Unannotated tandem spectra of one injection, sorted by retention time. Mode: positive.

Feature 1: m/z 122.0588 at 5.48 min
```text
* 62.928 ... 1000
* 64.927 ... 473
* 67.054 ... 389
* 69.070 ... 297
* 70.065 ... 327
* 77.038 ... 387
* 81.069 ... 359
* 89.059 ... 729
* 91.054 ... 286
* 95.085 ... 268
```

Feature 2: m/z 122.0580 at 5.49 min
```text
* 62.929 ... 1000
* 64.927 ... 330
* 67.053 ... 341
* 69.069 ... 359
* 70.065 ... 267
* 77.038 ... 375
* 81.069 ... 289
* 89.059 ... 667
* 91.054 ... 231
* 95.084 ... 268
```

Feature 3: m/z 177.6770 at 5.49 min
```text
* 62.929 ... 1000
* 64.927 ... 490
* 67.054 ... 460
* 69.069 ... 435
* 70.065 ... 383
* 77.038 ... 464
* 81.069 ... 341
* 87.043 ... 352
* 89.059 ... 927
* 91.054 ... 504
```

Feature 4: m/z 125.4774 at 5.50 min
```text
* 62.929 ... 1000
* 64.926 ... 425
* 67.053 ... 393
* 69.069 ... 345
* 70.065 ... 311
* 77.038 ... 426
* 81.069 ... 403
* 87.044 ... 307
* 89.059 ... 647
* 91.053 ... 306
```

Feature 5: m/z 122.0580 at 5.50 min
```text
* 62.929 ... 1000
* 64.927 ... 397
* 67.054 ... 402
* 69.069 ... 287
* 70.065 ... 323
* 77.038 ... 455
* 81.069 ... 399
* 87.043 ... 271
* 89.059 ... 710
* 95.084 ... 308
```

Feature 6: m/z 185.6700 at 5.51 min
```text
* 62.928 ... 1000
* 64.927 ... 422
* 67.054 ... 461
* 70.065 ... 345
* 71.085 ... 374
* 77.038 ... 386
* 81.069 ... 272
* 87.044 ... 222
* 89.059 ... 771
* 91.053 ... 323
```

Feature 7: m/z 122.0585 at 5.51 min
```text
* 62.929 ... 1000
* 64.926 ... 397
* 67.054 ... 370
* 69.069 ... 328
* 70.066 ... 337
* 77.038 ... 444
* 81.069 ... 343
* 87.043 ... 325
* 89.059 ... 768
* 95.085 ... 314
```

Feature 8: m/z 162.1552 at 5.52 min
```text
* 62.929 ... 1000
* 64.927 ... 397
* 67.054 ... 354
* 70.065 ... 289
* 71.086 ... 241
* 77.038 ... 373
* 81.069 ... 341
* 89.059 ... 667
* 91.054 ... 271
* 95.085 ... 232
```

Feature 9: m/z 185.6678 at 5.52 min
```text
* 62.928 ... 1000
* 64.926 ... 451
* 67.054 ... 398
* 69.069 ... 300
* 70.065 ... 289
* 77.038 ... 511
* 81.069 ... 409
* 87.043 ... 316
* 89.059 ... 932
* 91.053 ... 379
```

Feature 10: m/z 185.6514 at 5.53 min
```text
* 62.923 ... 1000
* 64.921 ... 480
* 67.047 ... 366
* 69.063 ... 394
* 70.059 ... 285
* 71.079 ... 346
* 77.031 ... 399
* 81.061 ... 317
* 89.051 ... 772
* 91.045 ... 370
```

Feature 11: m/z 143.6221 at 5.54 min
```text
* 62.928 ... 1000
* 64.927 ... 519
* 67.054 ... 554
* 69.069 ... 397
* 70.065 ... 440
* 71.085 ... 343
* 77.038 ... 459
* 81.070 ... 434
* 89.059 ... 988
* 91.054 ... 448
```

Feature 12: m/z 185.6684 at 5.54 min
```text
* 62.929 ... 1000
* 64.926 ... 439
* 67.053 ... 299
* 69.070 ... 347
* 70.065 ... 338
* 77.038 ... 343
* 79.053 ... 284
* 81.069 ... 369
* 89.059 ... 808
* 91.054 ... 385
```

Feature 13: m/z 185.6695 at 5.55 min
```text
* 62.928 ... 1000
* 64.927 ... 451
* 67.053 ... 390
* 69.069 ... 334
* 70.065 ... 346
* 71.085 ... 304
* 77.038 ... 393
* 81.069 ... 323
* 89.059 ... 846
* 91.054 ... 398
```

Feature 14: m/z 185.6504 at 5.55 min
```text
* 62.922 ... 1000
* 64.920 ... 364
* 67.047 ... 450
* 69.063 ... 293
* 70.058 ... 311
* 71.078 ... 257
* 77.031 ... 376
* 81.061 ... 336
* 89.051 ... 845
* 91.044 ... 319
```

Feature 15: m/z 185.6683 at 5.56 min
```text
* 62.929 ... 1000
* 64.927 ... 428
* 67.054 ... 391
* 69.069 ... 277
* 71.085 ... 287
* 77.038 ... 317
* 81.070 ... 275
* 89.059 ... 871
* 91.053 ... 352
* 95.084 ... 296
```

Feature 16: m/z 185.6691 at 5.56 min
```text
* 62.928 ... 1000
* 64.927 ... 438
* 67.054 ... 410
* 69.070 ... 295
* 70.065 ... 316
* 77.039 ... 365
* 81.070 ... 294
* 87.043 ... 268
* 89.059 ... 832
* 91.053 ... 342
```

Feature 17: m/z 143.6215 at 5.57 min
```text
* 62.929 ... 1000
* 64.927 ... 447
* 67.054 ... 398
* 69.070 ... 442
* 70.065 ... 377
* 77.038 ... 472
* 79.054 ... 313
* 81.069 ... 349
* 89.059 ... 702
* 91.054 ... 390
```

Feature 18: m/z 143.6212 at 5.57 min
```text
* 62.929 ... 1000
* 64.926 ... 347
* 67.054 ... 405
* 70.065 ... 325
* 71.085 ... 297
* 77.038 ... 415
* 79.053 ... 263
* 81.069 ... 306
* 89.059 ... 800
* 91.054 ... 280
```

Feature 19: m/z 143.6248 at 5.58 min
```text
* 62.929 ... 1000
* 64.927 ... 452
* 67.054 ... 448
* 70.065 ... 312
* 71.085 ... 358
* 77.038 ... 483
* 79.054 ... 312
* 81.070 ... 379
* 89.059 ... 805
* 91.054 ... 368
```

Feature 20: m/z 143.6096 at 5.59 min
```text
* 62.923 ... 1000
* 64.921 ... 365
* 67.048 ... 349
* 69.063 ... 266
* 71.079 ... 358
* 77.031 ... 317
* 79.047 ... 268
* 81.062 ... 345
* 89.052 ... 805
* 91.045 ... 276
```

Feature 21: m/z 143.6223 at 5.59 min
```text
* 62.929 ... 1000
* 64.927 ... 416
* 67.053 ... 438
* 69.069 ... 292
* 70.065 ... 317
* 77.038 ... 362
* 79.054 ... 303
* 81.069 ... 409
* 89.059 ... 968
* 91.054 ... 461
```

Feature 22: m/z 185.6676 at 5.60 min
```text
* 62.928 ... 906
* 64.927 ... 395
* 67.054 ... 505
* 69.069 ... 349
* 70.064 ... 340
* 77.038 ... 412
* 79.054 ... 311
* 81.069 ... 372
* 89.059 ... 1000
* 91.053 ... 421
```

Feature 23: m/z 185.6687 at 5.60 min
```text
* 62.929 ... 1000
* 64.927 ... 402
* 67.054 ... 358
* 69.069 ... 344
* 70.065 ... 334
* 71.085 ... 300
* 77.038 ... 376
* 89.059 ... 907
* 91.054 ... 301
* 95.085 ... 298
```

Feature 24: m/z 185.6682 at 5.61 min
```text
* 62.928 ... 1000
* 64.926 ... 517
* 67.054 ... 414
* 71.085 ... 427
* 77.038 ... 495
* 79.054 ... 422
* 81.069 ... 410
* 89.059 ... 963
* 91.054 ... 470
* 95.085 ... 424
```

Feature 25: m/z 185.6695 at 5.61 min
```text
* 62.929 ... 929
* 64.927 ... 394
* 67.054 ... 428
* 69.069 ... 311
* 70.064 ... 391
* 77.038 ... 427
* 79.054 ... 333
* 81.070 ... 410
* 89.059 ... 1000
* 91.054 ... 390
```

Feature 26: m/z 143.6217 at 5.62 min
```text
* 62.928 ... 1000
* 64.926 ... 461
* 67.053 ... 481
* 69.070 ... 390
* 70.064 ... 342
* 71.085 ... 379
* 77.038 ... 385
* 81.070 ... 393
* 89.060 ... 999
* 91.054 ... 396
```

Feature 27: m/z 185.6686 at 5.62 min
```text
* 62.929 ... 1000
* 64.927 ... 468
* 67.054 ... 424
* 69.070 ... 308
* 70.065 ... 295
* 71.085 ... 486
* 77.038 ... 463
* 81.069 ... 402
* 89.059 ... 902
* 91.054 ... 462
```

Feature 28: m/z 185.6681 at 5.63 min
```text
* 62.928 ... 894
* 64.927 ... 385
* 67.054 ... 300
* 70.065 ... 283
* 71.085 ... 333
* 77.038 ... 431
* 81.069 ... 361
* 87.043 ... 319
* 89.060 ... 1000
* 91.054 ... 305
```

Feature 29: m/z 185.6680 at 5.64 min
```text
* 62.929 ... 1000
* 64.927 ... 448
* 67.054 ... 486
* 69.069 ... 361
* 70.065 ... 380
* 71.085 ... 389
* 77.038 ... 425
* 79.054 ... 346
* 89.059 ... 906
* 91.054 ... 403
```

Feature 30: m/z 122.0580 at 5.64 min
```text
* 62.929 ... 1000
* 64.926 ... 486
* 67.054 ... 381
* 69.069 ... 296
* 70.065 ... 317
* 71.085 ... 342
* 77.038 ... 451
* 81.069 ... 363
* 89.059 ... 912
* 91.053 ... 411
```

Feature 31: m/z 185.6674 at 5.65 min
```text
* 62.928 ... 1000
* 64.927 ... 423
* 67.054 ... 470
* 69.069 ... 436
* 70.065 ... 352
* 77.038 ... 455
* 79.054 ... 326
* 81.069 ... 386
* 89.059 ... 994
* 91.054 ... 492
```

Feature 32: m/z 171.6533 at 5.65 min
```text
* 62.929 ... 1000
* 64.927 ... 381
* 67.053 ... 457
* 69.069 ... 398
* 70.065 ... 325
* 71.085 ... 383
* 77.038 ... 390
* 81.069 ... 330
* 89.060 ... 837
* 91.053 ... 350
```

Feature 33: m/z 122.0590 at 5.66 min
```text
* 62.928 ... 1000
* 64.926 ... 381
* 67.054 ... 348
* 70.065 ... 383
* 71.085 ... 348
* 77.038 ... 405
* 79.053 ... 298
* 81.069 ... 364
* 89.059 ... 837
* 91.053 ... 358
```

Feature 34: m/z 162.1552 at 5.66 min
```text
* 62.929 ... 1000
* 64.927 ... 446
* 67.053 ... 421
* 69.070 ... 378
* 70.064 ... 386
* 71.085 ... 344
* 77.038 ... 510
* 81.070 ... 453
* 89.059 ... 827
* 91.053 ... 361
```

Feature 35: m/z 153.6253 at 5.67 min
```text
* 62.929 ... 967
* 64.927 ... 345
* 67.054 ... 418
* 69.069 ... 387
* 70.065 ... 343
* 77.038 ... 514
* 81.069 ... 400
* 87.043 ... 311
* 89.059 ... 1000
* 91.054 ... 362
```

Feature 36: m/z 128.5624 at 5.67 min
```text
* 62.928 ... 890
* 64.927 ... 403
* 67.054 ... 341
* 69.070 ... 267
* 70.065 ... 383
* 71.085 ... 382
* 77.038 ... 492
* 81.069 ... 336
* 89.059 ... 1000
* 91.054 ... 362
```

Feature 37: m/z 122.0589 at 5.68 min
```text
* 62.928 ... 834
* 64.927 ... 347
* 67.054 ... 347
* 69.069 ... 271
* 70.065 ... 301
* 71.085 ... 321
* 77.038 ... 378
* 81.069 ... 317
* 89.059 ... 1000
* 91.054 ... 330
```

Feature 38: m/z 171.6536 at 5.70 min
```text
* 62.928 ... 853
* 64.927 ... 328
* 67.054 ... 399
* 69.070 ... 321
* 70.065 ... 314
* 71.085 ... 357
* 77.038 ... 453
* 81.070 ... 399
* 89.059 ... 1000
* 91.053 ... 385
```

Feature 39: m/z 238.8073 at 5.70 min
```text
* 62.928 ... 958
* 64.927 ... 345
* 67.054 ... 433
* 69.070 ... 326
* 71.085 ... 434
* 77.038 ... 426
* 79.054 ... 368
* 81.069 ... 327
* 89.059 ... 1000
* 91.054 ... 447
```

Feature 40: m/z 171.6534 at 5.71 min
```text
* 62.929 ... 852
* 64.927 ... 293
* 67.054 ... 442
* 69.070 ... 285
* 70.065 ... 333
* 71.085 ... 405
* 77.038 ... 418
* 81.069 ... 401
* 89.059 ... 1000
* 91.054 ... 477
```

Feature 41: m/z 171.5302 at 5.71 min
```text
* 62.928 ... 884
* 64.927 ... 398
* 67.053 ... 391
* 69.070 ... 371
* 70.065 ... 348
* 71.085 ... 372
* 77.038 ... 485
* 81.069 ... 418
* 89.059 ... 1000
* 91.054 ... 685
```

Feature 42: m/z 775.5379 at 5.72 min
```text
* 62.928 ... 668
* 64.927 ... 351
* 67.054 ... 420
* 70.065 ... 283
* 71.085 ... 437
* 77.038 ... 438
* 81.069 ... 278
* 89.059 ... 1000
* 91.054 ... 686
* 95.084 ... 249
```

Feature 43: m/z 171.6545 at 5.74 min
```text
* 62.928 ... 876
* 67.054 ... 490
* 69.069 ... 406
* 70.065 ... 333
* 71.085 ... 479
* 77.038 ... 483
* 81.069 ... 378
* 89.059 ... 1000
* 91.054 ... 836
* 95.085 ... 339
```

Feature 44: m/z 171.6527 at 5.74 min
```text
* 62.928 ... 1000
* 64.927 ... 389
* 67.053 ... 443
* 69.069 ... 417
* 71.085 ... 647
* 77.038 ... 458
* 81.069 ... 392
* 89.059 ... 953
* 91.053 ... 718
* 95.085 ... 389
```

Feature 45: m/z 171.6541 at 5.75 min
```text
* 62.928 ... 719
* 64.927 ... 327
* 67.054 ... 463
* 69.070 ... 424
* 70.065 ... 316
* 71.085 ... 719
* 77.038 ... 326
* 89.059 ... 1000
* 91.054 ... 580
* 95.085 ... 353
```

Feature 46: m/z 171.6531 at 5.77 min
```text
* 62.928 ... 781
* 64.926 ... 329
* 67.054 ... 493
* 69.069 ... 455
* 70.065 ... 322
* 71.085 ... 591
* 77.038 ... 393
* 81.069 ... 436
* 89.059 ... 1000
* 91.053 ... 536
```

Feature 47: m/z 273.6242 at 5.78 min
```text
* 62.929 ... 603
* 67.054 ... 307
* 69.070 ... 224
* 70.065 ... 263
* 71.085 ... 323
* 77.038 ... 272
* 81.070 ... 294
* 89.059 ... 1000
* 91.054 ... 271
* 133.086 ... 261
```

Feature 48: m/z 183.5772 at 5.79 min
```text
* 62.929 ... 559
* 64.926 ... 199
* 67.054 ... 240
* 69.070 ... 280
* 71.085 ... 323
* 77.038 ... 281
* 81.069 ... 201
* 89.060 ... 1000
* 91.054 ... 226
* 133.085 ... 263
```

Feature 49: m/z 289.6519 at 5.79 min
```text
* 62.928 ... 503
* 64.927 ... 220
* 67.054 ... 257
* 70.065 ... 197
* 71.085 ... 197
* 77.038 ... 185
* 89.059 ... 1000
* 95.084 ... 184
* 133.085 ... 292
* 251.045 ... 305
```

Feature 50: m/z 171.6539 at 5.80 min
```text
* 62.929 ... 367
* 64.927 ... 191
* 67.054 ... 250
* 69.069 ... 201
* 71.085 ... 228
* 77.038 ... 223
* 81.069 ... 200
* 89.059 ... 1000
* 91.054 ... 212
* 133.085 ... 259
```

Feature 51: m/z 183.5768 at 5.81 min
```text
* 62.929 ... 372
* 64.926 ... 171
* 67.054 ... 165
* 71.085 ... 193
* 77.038 ... 209
* 81.069 ... 150
* 87.044 ... 157
* 89.059 ... 1000
* 91.054 ... 164
* 133.086 ... 241
```

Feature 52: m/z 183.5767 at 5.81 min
```text
* 62.929 ... 459
* 64.927 ... 187
* 67.054 ... 200
* 69.069 ... 158
* 71.085 ... 156
* 77.038 ... 203
* 87.044 ... 168
* 89.059 ... 1000
* 91.053 ... 194
* 133.085 ... 281
```

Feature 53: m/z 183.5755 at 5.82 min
```text
* 62.928 ... 338
* 67.053 ... 170
* 69.069 ... 167
* 71.085 ... 143
* 77.038 ... 164
* 79.054 ... 149
* 81.070 ... 143
* 89.059 ... 1000
* 91.053 ... 166
* 133.085 ... 215
```

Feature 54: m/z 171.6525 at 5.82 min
```text
* 62.928 ... 258
* 67.054 ... 167
* 69.070 ... 158
* 70.065 ... 121
* 77.038 ... 164
* 81.069 ... 149
* 87.044 ... 118
* 89.059 ... 1000
* 91.054 ... 163
* 133.085 ... 161
```

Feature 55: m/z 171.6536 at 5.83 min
```text
* 62.929 ... 342
* 64.927 ... 138
* 67.054 ... 147
* 69.069 ... 142
* 70.065 ... 154
* 71.085 ... 158
* 81.069 ... 157
* 89.059 ... 1000
* 91.053 ... 131
* 133.085 ... 191
```

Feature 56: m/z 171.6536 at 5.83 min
```text
* 62.928 ... 261
* 67.054 ... 177
* 69.069 ... 119
* 71.085 ... 119
* 77.038 ... 143
* 81.069 ... 120
* 87.044 ... 116
* 89.059 ... 1000
* 91.053 ... 128
* 133.085 ... 189
```

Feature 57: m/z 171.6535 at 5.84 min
```text
* 60.080 ... 159
* 62.929 ... 225
* 67.054 ... 146
* 69.070 ... 172
* 71.085 ... 147
* 77.038 ... 114
* 81.069 ... 135
* 89.059 ... 1000
* 91.054 ... 136
* 133.085 ... 204
```

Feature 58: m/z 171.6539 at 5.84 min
```text
* 60.081 ... 177
* 62.928 ... 229
* 67.054 ... 165
* 69.070 ... 122
* 70.065 ... 116
* 71.085 ... 125
* 77.038 ... 174
* 87.043 ... 134
* 89.059 ... 1000
* 133.086 ... 199
```

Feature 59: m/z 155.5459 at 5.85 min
```text
* 60.080 ... 164
* 62.929 ... 234
* 67.054 ... 145
* 69.070 ... 133
* 71.085 ... 158
* 81.069 ... 116
* 87.043 ... 109
* 89.059 ... 1000
* 91.054 ... 112
* 133.085 ... 202
```

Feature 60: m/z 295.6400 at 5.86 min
```text
* 60.080 ... 167
* 62.928 ... 215
* 67.054 ... 98
* 69.069 ... 106
* 71.085 ... 126
* 77.038 ... 124
* 81.069 ... 102
* 87.044 ... 123
* 89.059 ... 1000
* 133.085 ... 180
```

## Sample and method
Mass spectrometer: 6540 Q-TOF LC/MS
Preparation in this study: Purified toxin standards analysed by reverse-phase LC-MS/MS on an Agilent 6540 Q-TOF.
Sample: material: azaspiracid AZA-7; run type: standard
Title: MetaboLights MTBLS599 - GNPS Marine toxins spectral database for dereplication purpose
